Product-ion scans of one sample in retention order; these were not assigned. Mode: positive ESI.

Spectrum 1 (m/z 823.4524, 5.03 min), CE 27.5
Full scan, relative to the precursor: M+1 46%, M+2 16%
734.3917, 100.0
473.2062, 98.5
530.2415, 17.9
562.2299, 13.3
457.2112, 11.8
96.9648, 10.9
253.0589, 5.8
734.4582, 5.3
184.0735, 5.0
269.0540, 4.6
286.0565, 4.2
692.3429, 3.8
719.3599, 3.5
763.8117, 3.4
387.1808, 3.4
71.0865, 3.1
132.1182, 3.0
226.0721, 3.0
499.6520, 2.9
585.0609, 2.8
131.8249, 2.7
243.0507, 2.7
757.2979, 2.7
549.4908, 2.7
95.0864, 2.6
170.1838, 2.6
399.9106, 2.5
415.1099, 2.5
171.2116, 2.4
293.2145, 2.4
104.1145, 2.3
135.1174, 2.3

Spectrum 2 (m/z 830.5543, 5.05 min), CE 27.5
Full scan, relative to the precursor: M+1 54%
184.0739, 100.0
259.1699, 73.7
219.1020, 15.1
584.3127, 12.7
159.0768, 12.6
96.9622, 8.8
378.1798, 8.1
203.1075, 8.0
380.1948, 7.5
528.2475, 7.3
232.1832, 6.8
311.2943, 6.5
96.9657, 6.1
86.0973, 5.4
492.2824, 4.8
396.1902, 4.4
544.2430, 4.2
276.1728, 3.7
362.1846, 3.4
436.2564, 3.4
307.1299, 3.3
418.2494, 3.1
785.9357, 3.1
215.1034, 3.1
260.1768, 3.0
539.1348, 2.9
584.7983, 2.9
311.9308, 2.9
163.0397, 2.8
496.3417, 2.7
437.8437, 2.7
180.8002, 2.7
371.1621, 2.6
537.1091, 2.6
235.7350, 2.6
376.7264, 2.6

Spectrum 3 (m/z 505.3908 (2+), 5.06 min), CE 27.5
89.0604, 100.0
133.0863, 93.4
163.1121, 37.2
177.1126, 35.8
379.2357, 32.3
232.9084, 25.3
164.9207, 21.1
71.0863, 17.9
85.1019, 17.4
149.1176, 16.8
164.1154, 15.7
300.8958, 15.6
87.0447, 12.8
216.9233, 11.6
90.9773, 9.7
385.1796, 8.8
83.0862, 8.3
102.0681, 8.2
80.9485, 8.0
220.1783, 7.6
155.0994, 7.5
135.1172, 7.3
124.0810, 7.1
131.0706, 6.9
107.0708, 6.9
226.9519, 6.8
219.1749, 6.3
97.1019, 6.3
221.1388, 5.7
146.0941, 5.5
117.0915, 5.5
352.8383, 5.2
73.0656, 5.2
121.1229, 5.1
107.9674, 4.9
199.1254, 4.7

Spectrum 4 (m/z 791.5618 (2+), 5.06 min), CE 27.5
133.0864, 100.0
177.1127, 38.4
184.0738, 29.3
117.0913, 10.6
131.0705, 6.3
185.0773, 5.9
175.0970, 5.5
221.1388, 5.0
113.0601, 4.5
199.1252, 4.2
283.1755, 4.0
306.8528, 3.3
155.0989, 3.3
124.0810, 3.3
1412.8643, 3.1
482.1041, 2.9
130.7365, 2.8
111.1171, 2.8
782.2914, 2.8
669.9438, 2.7
234.8989, 2.7
577.0548, 2.6
301.4077, 2.4
259.1688, 2.4
153.1999, 2.3
125.1999, 2.3
198.5409, 2.3

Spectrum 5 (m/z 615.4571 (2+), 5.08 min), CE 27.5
133.0863, 100.0
89.0604, 98.8
177.1126, 35.3
149.1176, 18.2
87.0448, 17.2
85.1019, 12.9
117.0916, 11.9
97.1019, 8.8
96.9640, 8.0
102.0682, 6.5
131.0706, 6.0
107.0707, 5.9
221.1387, 4.9
124.0811, 4.8
155.0995, 4.8
199.1261, 4.3
283.1758, 4.2
134.0897, 3.6
146.0941, 3.5
309.1914, 3.5
121.1228, 3.2
111.1172, 2.9
159.1021, 2.7
113.0602, 2.3
131.1070, 2.1
219.1232, 2.0

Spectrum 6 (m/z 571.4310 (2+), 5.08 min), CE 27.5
89.0604, 100.0
133.0863, 93.9
177.1126, 33.0
87.0448, 17.1
85.1020, 17.0
149.1176, 13.6
117.0915, 9.5
221.1388, 6.9
102.0681, 6.2
96.9626, 6.1
164.9211, 5.6
107.0709, 5.2
124.0811, 5.0
97.1019, 4.9
134.0897, 4.5
111.1174, 4.3
121.1228, 4.2
283.1758, 4.0
327.2029, 3.8
83.0862, 3.8
131.0708, 3.7
199.1258, 3.5
175.0969, 3.1
80.0551, 2.8
155.0994, 2.7
146.0942, 2.7
113.0602, 2.4
131.1072, 2.2
309.1919, 2.2
90.0637, 2.0

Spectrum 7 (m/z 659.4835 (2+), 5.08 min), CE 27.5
133.0863, 100.0
177.1126, 40.5
149.1177, 15.0
117.0916, 11.5
96.9640, 9.3
102.0682, 9.0
131.0707, 8.5
221.1391, 7.8
124.0810, 5.6
199.1258, 5.3
97.1019, 4.9
111.1174, 4.5
175.0968, 3.9
121.1229, 3.8
327.2020, 3.7
134.0897, 3.6
283.1759, 3.6
107.0708, 3.4
159.1019, 2.8
146.0941, 2.7
113.0602, 2.6
341.3250, 2.5
239.1493, 2.3
265.1650, 2.3
164.9208, 2.2
155.0992, 2.2
178.1161, 2.2
719.3401, 2.1
141.1637, 2.1
340.3212, 2.0

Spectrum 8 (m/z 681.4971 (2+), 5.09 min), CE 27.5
133.0863, 100.0
177.1126, 36.8
149.1178, 12.2
117.0915, 11.0
131.0707, 10.0
341.3251, 9.7
221.1389, 7.5
97.1019, 6.3
424.3264, 5.9
111.1176, 5.3
155.0995, 5.0
102.0683, 4.9
124.0811, 4.8
340.3216, 4.7
121.1227, 4.7
342.3281, 4.1
175.0968, 3.8
425.3297, 3.6
96.9652, 3.5
140.1437, 3.4
161.1176, 3.1
283.1761, 3.0
239.1500, 2.9
341.3438, 2.8
184.0738, 2.8
207.1412, 2.8
168.1068, 2.8
135.1022, 2.7
327.2017, 2.7
265.1655, 2.4
123.1172, 2.4
131.1069, 2.1
107.0709, 2.1
159.1019, 2.1
113.0605, 2.1
421.6610, 2.0

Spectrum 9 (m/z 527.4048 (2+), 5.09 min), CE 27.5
89.0604, 100.0
133.0863, 96.1
177.1126, 31.9
149.1176, 21.2
87.0448, 17.2
85.1019, 17.1
164.9209, 16.1
306.8535, 8.4
221.1387, 7.4
80.0552, 7.2
107.0709, 7.2
117.0916, 7.1
124.0811, 6.5
102.0681, 6.5
96.9636, 6.2
97.1018, 5.1
121.1229, 5.1
199.1258, 4.9
131.0707, 4.5
239.1490, 4.3
327.2027, 4.1
73.0292, 3.9
265.1653, 3.9
83.0863, 3.9
175.0972, 3.8
111.1175, 3.8
283.1764, 3.7
134.0898, 3.6
135.1175, 3.6
73.0656, 3.5
102.0919, 3.4
146.0939, 2.9
150.1207, 2.8
151.0968, 2.6
155.0995, 2.6
283.0974, 2.4

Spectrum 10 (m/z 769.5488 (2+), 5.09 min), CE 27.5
133.0863, 100.0
177.1127, 37.2
117.0915, 17.5
736.3965, 10.3
221.1384, 9.9
131.0707, 8.8
695.3180, 7.2
124.0810, 6.8
199.1258, 6.5
175.0971, 6.4
184.0740, 5.9
283.1755, 4.2
327.2013, 4.2
155.0995, 4.0
228.6410, 3.6
113.0603, 3.5
379.2370, 3.3
111.1175, 3.0
161.1178, 2.9
115.0758, 2.8
203.1283, 2.7
146.0941, 2.7
1476.9432, 2.3
321.3478, 2.3
1316.7872, 2.3
1521.6771, 2.3
698.2715, 2.3
696.3338, 2.2
1028.0442, 2.2
135.1024, 2.1
819.1847, 2.1
145.3254, 2.1
227.2023, 2.0
1125.7217, 2.0

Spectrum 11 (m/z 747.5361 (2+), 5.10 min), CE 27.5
133.0863, 100.0
259.1699, 77.2
260.1732, 56.7
177.1126, 44.9
219.1021, 31.6
117.0915, 17.5
220.1055, 15.7
221.1389, 10.3
124.0810, 10.2
159.0768, 8.9
131.0708, 8.4
163.0397, 7.3
146.0940, 4.9
155.0995, 4.8
203.1071, 4.7
175.0970, 4.4
199.1259, 4.3
283.1752, 3.9
327.2016, 3.6
111.1173, 3.6
184.0739, 3.5
161.1176, 3.4
545.2446, 3.4
164.0428, 3.0
397.1925, 2.9
265.1656, 2.9
134.0896, 2.9
164.1047, 2.8
712.4232, 2.8
203.1278, 2.6
378.1783, 2.6
363.1909, 2.5
113.0603, 2.3
168.1072, 2.3
239.1489, 2.3
306.8524, 2.3

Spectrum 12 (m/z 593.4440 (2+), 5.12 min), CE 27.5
89.0604, 100.0
133.0863, 98.7
177.1125, 40.1
87.0448, 22.3
85.1019, 21.8
149.1176, 17.0
96.9645, 12.0
117.0914, 11.7
97.1018, 9.8
124.0811, 9.6
131.0708, 7.2
107.0709, 6.8
83.0863, 6.3
221.1388, 5.4
175.0972, 5.3
111.1173, 5.1
283.1764, 4.7
199.1261, 4.2
102.0683, 4.0
121.1229, 4.0
146.0942, 3.7
90.0637, 3.6
203.1281, 2.9
265.1650, 2.8
161.1178, 2.6
99.1173, 2.4
131.1073, 2.3
239.1496, 2.3
155.0994, 2.2
309.1919, 2.1
229.2512, 2.0
130.0867, 2.0
91.0761, 2.0

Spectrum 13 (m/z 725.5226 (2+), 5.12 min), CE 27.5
133.0863, 100.0
177.1127, 34.0
117.0916, 19.8
102.0681, 8.1
124.0812, 7.5
283.1757, 6.8
131.0707, 6.7
111.1172, 6.5
175.0970, 6.4
199.1259, 5.6
521.1660, 5.5
221.1392, 5.4
300.8965, 4.0
341.3250, 4.0
149.1176, 3.9
155.0993, 3.5
335.1267, 3.4
102.0919, 3.4
232.9083, 3.0
164.9209, 2.9
113.0603, 2.8
265.1661, 2.7
161.1174, 2.6
327.2021, 2.6
239.1489, 2.6
413.2668, 2.5
340.3221, 2.4
385.1793, 2.3
317.8861, 2.2
157.0863, 2.1

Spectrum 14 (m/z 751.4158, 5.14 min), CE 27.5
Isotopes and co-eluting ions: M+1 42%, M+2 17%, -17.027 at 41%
677.3423, 100.0
718.4180, 66.3
457.2323, 25.0
649.3467, 23.7
500.2504, 10.7
678.3477, 10.5
703.3922, 9.0
441.2375, 8.2
96.9628, 6.5
675.3638, 5.6
751.4094, 5.5
637.2731, 5.2
639.2902, 4.9
514.2654, 4.5
371.1582, 3.9
96.9657, 3.9
676.3752, 3.8
458.2027, 3.7
733.4021, 3.7
638.2833, 3.7
695.3499, 3.6
491.3100, 3.0
707.4277, 2.9
176.1061, 2.8
450.1385, 2.8
343.1332, 2.8
399.1527, 2.7
303.2565, 2.7
360.2856, 2.7
282.1130, 2.7
254.0375, 2.7
59.0500, 2.5
189.9514, 2.5
64.9601, 2.2

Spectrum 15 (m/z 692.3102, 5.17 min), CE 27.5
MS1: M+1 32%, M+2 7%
423.0017, 100.0
83.0499, 18.7
483.0594, 10.8
392.9908, 5.6
163.0158, 5.2
260.9927, 2.7

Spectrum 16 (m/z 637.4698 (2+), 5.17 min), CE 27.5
133.0863, 100.0
89.0604, 99.4
581.2443, 83.5
177.1126, 41.7
525.1814, 41.4
149.1177, 17.8
117.0915, 13.8
124.0811, 10.0
393.0867, 9.8
221.1390, 9.2
469.1182, 8.9
97.1018, 8.5
131.0707, 8.0
337.0242, 7.3
155.0992, 7.1
159.0769, 5.4
111.1174, 4.9
121.1228, 4.9
283.1759, 4.1
96.9621, 4.0
96.9656, 4.0
175.0969, 3.8
146.0940, 3.7
102.0682, 3.6
453.1444, 3.3
199.1253, 3.2
107.0709, 3.2
265.1652, 2.9
397.0819, 2.9
341.2450, 2.9
113.1330, 2.7
159.1019, 2.7
134.0896, 2.5
327.2023, 2.5
309.1912, 2.3
125.1329, 2.0

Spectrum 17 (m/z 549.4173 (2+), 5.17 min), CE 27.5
89.0604, 100.0
133.0863, 93.8
177.1125, 34.5
85.1019, 18.6
149.1176, 17.7
87.0448, 15.9
117.0915, 9.8
221.1386, 9.3
124.0811, 8.4
102.0681, 7.9
379.2350, 7.4
97.1018, 7.1
107.0708, 6.4
155.0994, 5.8
121.1230, 5.4
131.0709, 4.8
327.2024, 4.3
83.0862, 4.2
91.0762, 4.2
96.9628, 4.1
283.1762, 4.0
99.1175, 3.8
265.1656, 3.7
80.0552, 3.5
111.1176, 3.4
168.1071, 3.2
90.0639, 3.0
134.0899, 2.9
146.0944, 2.8
239.1491, 2.7
130.0868, 2.5
509.0915, 2.2
81.0706, 2.1
131.1072, 2.1

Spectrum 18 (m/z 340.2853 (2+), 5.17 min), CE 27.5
258.1706, 100.0
283.2636, 81.4
58.0660, 76.2
123.1172, 67.8
340.2855, 50.1
140.1437, 27.7
397.3068, 18.6
380.2801, 17.4
81.0706, 16.5
62.0609, 14.4
84.0815, 13.8
102.0919, 12.9
540.4270, 10.8
259.1737, 10.3
212.1652, 10.0
66.3547, 7.3
284.2671, 6.6
155.1435, 6.4
95.0862, 5.9
300.2897, 5.5
57.0707, 5.3
66.3567, 4.4
322.2499, 4.4
96.9651, 3.7
398.3101, 3.7
164.9207, 3.7
96.9621, 3.6
67.0550, 3.5
366.3377, 3.3
124.1206, 3.3
90.9772, 3.0
541.4307, 2.8
83.0861, 2.7
441.3320, 2.4
109.1018, 2.4
71.0864, 2.4

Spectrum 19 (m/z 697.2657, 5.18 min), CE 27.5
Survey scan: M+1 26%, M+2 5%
697.2656, 100.0
444.9835, 19.5
357.1475, 2.9
288.9220, 2.6
159.0770, 2.4
96.9646, 2.3
176.1201, 1.4
505.0426, 1.4
219.1750, 1.4
363.1879, 1.2
177.1237, 1.0
232.1833, 1.0
486.0115, 1.0
203.1076, 0.8
220.9355, 0.8
57.0708, 0.7
381.1985, 0.7
264.7998, 0.7
233.1858, 0.7
89.0605, 0.6
650.8104, 0.6
529.1606, 0.6
90.9772, 0.6
326.2945, 0.6
587.5693, 0.6
555.1466, 0.6
87.8668, 0.6
98.0584, 0.6
154.9636, 0.5

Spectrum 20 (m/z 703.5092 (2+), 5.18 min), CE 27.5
133.0863, 100.0
177.1126, 38.5
117.0915, 15.4
184.0737, 9.3
221.1386, 8.7
131.0706, 7.2
97.1018, 6.7
124.0811, 6.5
149.1175, 5.8
102.0682, 5.8
283.1760, 5.1
367.0792, 4.6
288.9229, 4.4
155.0993, 4.3
175.0968, 4.1
581.3448, 3.8
199.1259, 3.6
134.0897, 3.2
265.1649, 2.8
111.1173, 2.7
203.1284, 2.6
226.9523, 2.6
164.1047, 2.5
159.1019, 2.1

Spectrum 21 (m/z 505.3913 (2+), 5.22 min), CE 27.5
89.0604, 100.0
133.0863, 86.7
177.1125, 36.0
379.2356, 29.6
232.9085, 25.2
71.0863, 22.3
300.8961, 19.2
85.1019, 17.6
149.1177, 15.4
164.9209, 12.7
87.0448, 12.3
102.0681, 10.4
73.0656, 9.3
135.1171, 8.7
216.9230, 7.6
385.1789, 7.5
117.0914, 7.1
96.9633, 6.5
221.1386, 6.4
121.1228, 5.7
107.9673, 5.5
80.9486, 5.4
226.9522, 5.3
107.0709, 5.1
243.9421, 4.6
80.0551, 4.5
83.0863, 4.5
155.0992, 4.4
146.0939, 4.4
239.1490, 4.3
163.1121, 4.2
283.1759, 4.0
96.9224, 3.9
73.0292, 3.8
159.1020, 3.7
90.9773, 3.6

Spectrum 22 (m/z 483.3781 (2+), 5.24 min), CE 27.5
133.0863, 100.0
89.0604, 98.6
177.1125, 32.3
71.0863, 22.4
149.1177, 19.3
357.1481, 19.2
85.1019, 16.1
87.0447, 14.5
283.1754, 11.5
83.0862, 11.2
135.1171, 9.8
107.0709, 9.1
134.0898, 8.2
288.9225, 7.1
220.9353, 7.1
117.0916, 7.0
90.9773, 6.9
278.8933, 6.6
164.9210, 6.5
221.1391, 6.4
284.1795, 6.3
102.0681, 6.1
73.0656, 5.9
124.0813, 5.9
96.9627, 5.8
95.0863, 5.8
131.0706, 5.5
191.1799, 5.4
69.0708, 5.3
80.9486, 5.3
125.0964, 5.2
97.1017, 4.8
90.0638, 4.8
483.3767, 4.8
73.0293, 4.6
239.1492, 4.4

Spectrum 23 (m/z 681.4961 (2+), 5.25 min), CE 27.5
133.0863, 100.0
177.1125, 39.0
117.0915, 16.2
149.1176, 12.2
221.1388, 8.6
199.1260, 7.3
124.0811, 7.1
97.1019, 6.5
131.0708, 6.4
175.0970, 5.7
283.1756, 4.8
111.1173, 4.8
102.0681, 4.4
265.1653, 4.4
96.9657, 3.8
96.9622, 3.7
155.0994, 3.5
131.1070, 3.2
113.0602, 3.1
327.2014, 2.9
164.1048, 2.8
161.1174, 2.8
146.0943, 2.6
121.1229, 2.6
184.0738, 2.4
203.1289, 2.2
219.1232, 2.1
239.1495, 2.1
134.0897, 2.0

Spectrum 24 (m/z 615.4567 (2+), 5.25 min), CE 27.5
133.0864, 100.0
89.0604, 94.2
177.1126, 40.8
87.0448, 22.3
149.1176, 20.8
85.1019, 18.3
117.0915, 11.2
221.1387, 10.2
131.0707, 10.0
97.1018, 8.7
124.0811, 7.5
102.0682, 6.0
283.1754, 5.8
96.9651, 5.3
107.0710, 5.3
111.1174, 4.9
121.1229, 4.7
175.0970, 4.2
146.0942, 4.0
265.1656, 3.9
134.0898, 3.2
164.9209, 3.1
96.9618, 2.8
327.2021, 2.8
309.1909, 2.7
164.1047, 2.6
199.1260, 2.6
159.1020, 2.6
155.0993, 2.5
239.1498, 2.5
343.1335, 2.4
203.1283, 2.3
113.1329, 2.1

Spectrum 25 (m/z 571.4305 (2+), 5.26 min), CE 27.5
89.0604, 100.0
133.0863, 92.3
177.1125, 35.8
85.1019, 20.0
87.0448, 18.4
149.1176, 14.1
117.0916, 9.1
107.0708, 8.7
124.0812, 7.9
102.0681, 7.4
96.9627, 7.2
221.1384, 6.7
97.1017, 6.5
164.9210, 5.9
131.0707, 5.0
283.1753, 4.5
83.0863, 4.3
199.1259, 4.2
80.0551, 3.9
146.0943, 3.7
121.1228, 3.6
90.0638, 3.5
155.0994, 3.5
327.2010, 3.3
309.1915, 2.8
175.0968, 2.8
111.1174, 2.6
265.1652, 2.6
134.0896, 2.5
239.1498, 2.2
96.9660, 2.1

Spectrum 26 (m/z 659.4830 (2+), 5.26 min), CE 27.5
133.0863, 100.0
177.1126, 35.2
117.0915, 13.5
149.1177, 13.0
131.0708, 8.1
96.9641, 7.7
221.1387, 7.0
124.0813, 6.3
102.0681, 6.1
97.1019, 5.9
111.1175, 5.9
199.1260, 5.1
155.0995, 5.1
283.1761, 4.7
107.0709, 3.9
146.0942, 3.7
265.1648, 3.6
175.0970, 3.2
203.1282, 3.0
134.0897, 2.9
719.3445, 2.4
327.2016, 2.1

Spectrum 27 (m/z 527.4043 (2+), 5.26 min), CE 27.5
89.0604, 100.0
133.0863, 85.1
177.1127, 33.8
149.1176, 21.3
85.1019, 15.9
87.0448, 15.3
164.9210, 10.8
306.8528, 7.9
107.0708, 6.9
97.1018, 6.8
124.0812, 6.8
221.1386, 6.8
199.1259, 6.3
117.0915, 5.8
73.0656, 5.7
121.1227, 5.1
73.0292, 4.9
102.0680, 4.4
327.2021, 4.0
134.0898, 3.9
83.0863, 3.8
80.0551, 3.7
90.0636, 3.3
239.1493, 3.3
131.0707, 3.1
135.1171, 3.0
96.9629, 2.9
111.1173, 2.9
168.1075, 2.8
283.1759, 2.7
357.1476, 2.5
328.2051, 2.5
91.0761, 2.5
99.1175, 2.4
130.0866, 2.4
102.0920, 2.3

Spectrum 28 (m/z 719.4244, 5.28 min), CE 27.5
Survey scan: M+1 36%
719.4250, 100.0
379.2358, 7.2
226.9523, 5.8
704.3994, 5.4
676.3666, 5.1
96.9628, 4.1
79.9363, 4.1
184.0738, 3.1
677.3747, 2.6
441.2377, 2.3
362.8667, 2.1
400.1937, 2.0
500.2507, 1.9
158.9643, 1.8
79.9337, 1.8
501.2555, 1.5
90.9774, 1.4
459.2051, 1.3
464.5285, 1.3
436.3489, 1.3
213.0615, 1.2
278.0492, 1.2
200.7653, 1.1
118.1023, 1.1
106.0418, 1.1
193.2234, 1.0
199.0458, 0.9

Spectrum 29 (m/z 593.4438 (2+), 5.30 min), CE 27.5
89.0604, 100.0
133.0863, 90.0
177.1125, 37.9
87.0448, 18.2
85.1019, 17.0
149.1177, 15.0
117.0916, 9.6
96.9645, 9.3
221.1391, 6.8
102.0680, 6.3
97.1018, 6.1
124.0811, 5.8
131.0708, 5.8
83.0863, 5.6
155.0994, 5.6
146.0941, 5.3
199.1255, 4.3
355.0709, 4.1
95.0862, 4.1
283.1757, 4.0
107.0708, 3.9
111.1173, 3.6
265.1653, 3.5
113.0602, 3.2
121.1228, 2.9
164.1047, 2.4
309.1928, 2.4
239.1493, 2.4
99.1176, 2.3
285.0101, 2.2
207.1413, 2.1

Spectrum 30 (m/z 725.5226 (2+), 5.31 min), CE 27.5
133.0863, 100.0
177.1125, 40.5
117.0917, 18.9
300.8962, 11.1
131.0706, 6.4
111.1175, 6.2
102.0684, 6.2
124.0811, 6.2
221.1391, 5.9
149.1178, 5.9
306.8520, 5.1
161.1174, 4.6
413.2676, 4.5
164.9205, 4.1
155.0994, 4.0
521.1649, 4.0
265.1654, 3.9
335.1266, 3.9
1314.0133, 3.7
283.1759, 3.5
117.0952, 3.3
203.1279, 3.3
368.8230, 3.3
1164.2777, 3.2
453.1675, 3.1
175.0970, 3.1
239.1501, 2.9
865.3010, 2.9
757.1742, 2.9
305.0667, 2.9
183.1722, 2.8
218.3856, 2.8
544.0449, 2.8
207.1421, 2.7
838.7166, 2.7
555.7061, 2.7

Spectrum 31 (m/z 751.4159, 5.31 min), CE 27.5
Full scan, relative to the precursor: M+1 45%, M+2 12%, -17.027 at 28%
677.3421, 100.0
718.4180, 57.1
649.3470, 23.1
457.2310, 15.3
96.9641, 7.9
678.3492, 7.6
500.2507, 7.5
703.3921, 7.5
751.4136, 7.3
441.2368, 6.6
675.3620, 6.3
676.3721, 6.0
637.2737, 5.7
638.2820, 4.0
733.4019, 3.7
458.2027, 3.4
718.3582, 3.3
514.2665, 3.3
695.3544, 3.1
59.0501, 2.8
658.0000, 2.7
727.9094, 2.6
507.1306, 2.6
689.3679, 2.6
116.0495, 2.5
689.3057, 2.5
707.9879, 2.4
531.6451, 2.4
725.1882, 2.3
554.8240, 2.2
61.0919, 2.1
106.9340, 2.1
239.8049, 2.0

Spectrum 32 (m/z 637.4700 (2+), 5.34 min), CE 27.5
133.0863, 100.0
89.0604, 88.9
581.2442, 55.1
177.1126, 40.4
525.1816, 27.4
149.1176, 20.7
117.0915, 14.3
221.1389, 8.5
97.1018, 8.4
124.0812, 7.9
131.0707, 7.7
102.0682, 7.3
393.0876, 5.6
107.0709, 5.3
96.9647, 5.0
283.1767, 4.8
155.0993, 4.7
111.1175, 4.3
175.0968, 4.2
337.0232, 4.2
199.1255, 4.2
121.1228, 4.0
469.1180, 4.0
146.0940, 3.6
265.1655, 3.5
327.2019, 3.3
125.1328, 2.9
159.1019, 2.4
134.0896, 2.2
161.1177, 2.2
131.1071, 2.2
127.1485, 2.1
115.0757, 2.1

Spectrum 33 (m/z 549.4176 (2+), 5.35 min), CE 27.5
89.0604, 100.0
133.0863, 89.7
177.1126, 34.1
85.1019, 18.8
87.0448, 16.2
149.1176, 16.1
117.0914, 10.3
221.1389, 9.2
155.0995, 7.6
107.0709, 7.4
124.0812, 7.0
83.0863, 6.8
102.0680, 5.7
96.9633, 5.5
131.0708, 5.4
97.1018, 5.2
199.1256, 5.0
80.0552, 4.3
296.9905, 3.8
327.2021, 3.7
111.1173, 3.7
146.0941, 3.6
121.1228, 3.4
175.0970, 3.2
239.1493, 3.1
549.4142, 3.1
283.1763, 3.1
135.1173, 3.0
519.2634, 2.8
95.0862, 2.8
131.1070, 2.6
91.0759, 2.5
309.1909, 2.1
203.1287, 2.1
109.1018, 2.0

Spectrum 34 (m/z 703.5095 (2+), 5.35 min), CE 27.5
133.0863, 100.0
177.1126, 40.0
184.0741, 12.5
117.0915, 11.8
221.1387, 10.8
367.0800, 9.9
226.9521, 8.1
149.1178, 8.0
102.0681, 7.5
97.1018, 7.1
131.0707, 7.0
111.1173, 6.0
288.9225, 5.9
124.0811, 4.8
499.0789, 4.8
175.0968, 4.7
199.1258, 4.6
155.0994, 4.5
283.1757, 4.1
146.0944, 3.4
219.1230, 3.4
125.1330, 3.3
134.0898, 2.9
161.1180, 2.5
265.1656, 2.5
131.1069, 2.1
102.0918, 2.1
382.9031, 2.0
201.1127, 2.0
762.0098, 2.0

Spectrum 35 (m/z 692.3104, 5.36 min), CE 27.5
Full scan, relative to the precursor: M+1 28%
423.0015, 100.0
83.0499, 16.8
483.0594, 11.5
96.9646, 6.7
392.9911, 6.0
216.9231, 3.9
163.0159, 3.7
260.9931, 3.2
226.9530, 2.0

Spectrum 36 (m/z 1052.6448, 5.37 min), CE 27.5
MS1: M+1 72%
259.1698, 100.0
159.0768, 7.0
203.1070, 6.5
96.9638, 3.8
276.1723, 2.5
176.1197, 2.2

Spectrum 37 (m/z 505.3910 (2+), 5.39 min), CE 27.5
89.0604, 100.0
133.0863, 88.2
177.1125, 28.3
232.9083, 22.8
71.0864, 17.5
164.9207, 16.7
85.1019, 16.6
87.0447, 15.1
149.1176, 14.7
379.2359, 13.8
300.8959, 12.2
96.9628, 11.2
102.0919, 11.2
216.9234, 9.3
107.0708, 8.7
124.0811, 7.7
163.1118, 7.6
73.0656, 6.9
385.1796, 6.0
117.0917, 5.6
102.0681, 5.4
159.0634, 5.3
83.0863, 5.2
221.1394, 5.1
80.0551, 5.0
90.9774, 4.6
107.9674, 4.4
135.1172, 4.4
155.0995, 4.3
199.1260, 4.2
97.1019, 4.1
158.9645, 4.1
283.1764, 4.0
121.1228, 3.9
226.9522, 3.5
131.0709, 3.5

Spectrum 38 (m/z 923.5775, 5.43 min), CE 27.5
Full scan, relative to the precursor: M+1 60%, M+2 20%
923.5781, 100.0
457.2319, 32.4
867.5145, 20.3
514.2660, 6.5
866.5063, 5.6
513.2582, 4.2
441.2368, 4.1
546.2562, 1.7
811.4511, 1.4
253.0799, 1.3
471.2112, 1.3
499.2426, 1.2
472.2192, 1.1
371.2073, 1.0
328.0881, 0.9
645.3887, 0.9
237.0850, 0.8
213.0610, 0.7

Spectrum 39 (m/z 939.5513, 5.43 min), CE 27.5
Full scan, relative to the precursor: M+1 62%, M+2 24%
939.5515, 100.0
473.2059, 7.2
530.2396, 1.9
883.4866, 1.9
562.2296, 1.4
882.4792, 0.9
457.2115, 0.8
96.9648, 0.7

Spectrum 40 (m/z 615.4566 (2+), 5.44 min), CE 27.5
133.0863, 100.0
89.0604, 93.9
177.1125, 39.5
87.0448, 20.1
149.1176, 19.2
85.1019, 13.3
117.0915, 11.8
221.1386, 10.7
96.9640, 9.3
97.1018, 7.3
124.0810, 6.2
131.0706, 5.8
102.0681, 5.4
175.0971, 4.6
283.1758, 4.6
107.0708, 4.5
111.1174, 4.4
199.1257, 4.3
155.0994, 4.3
121.1227, 4.1
265.1653, 3.9
131.1071, 3.5
159.1021, 2.5
113.0603, 2.5
146.0940, 2.3
168.1073, 2.2
239.1495, 2.2
178.1158, 2.2
327.2022, 2.1
343.1320, 2.1

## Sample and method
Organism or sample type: Homo sapiens
Acquired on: Thermo Q Exactive Orbitrap
Run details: extract: acetonitrile phase (polar lipids); clinical group: healthy; material: adipose tissue; sample source: Abdominal WAT; chromatography: Reversed phase; Thermo Accucore C18 (150 x 2.1mm,2.6um); extraction phase: ACN
Title: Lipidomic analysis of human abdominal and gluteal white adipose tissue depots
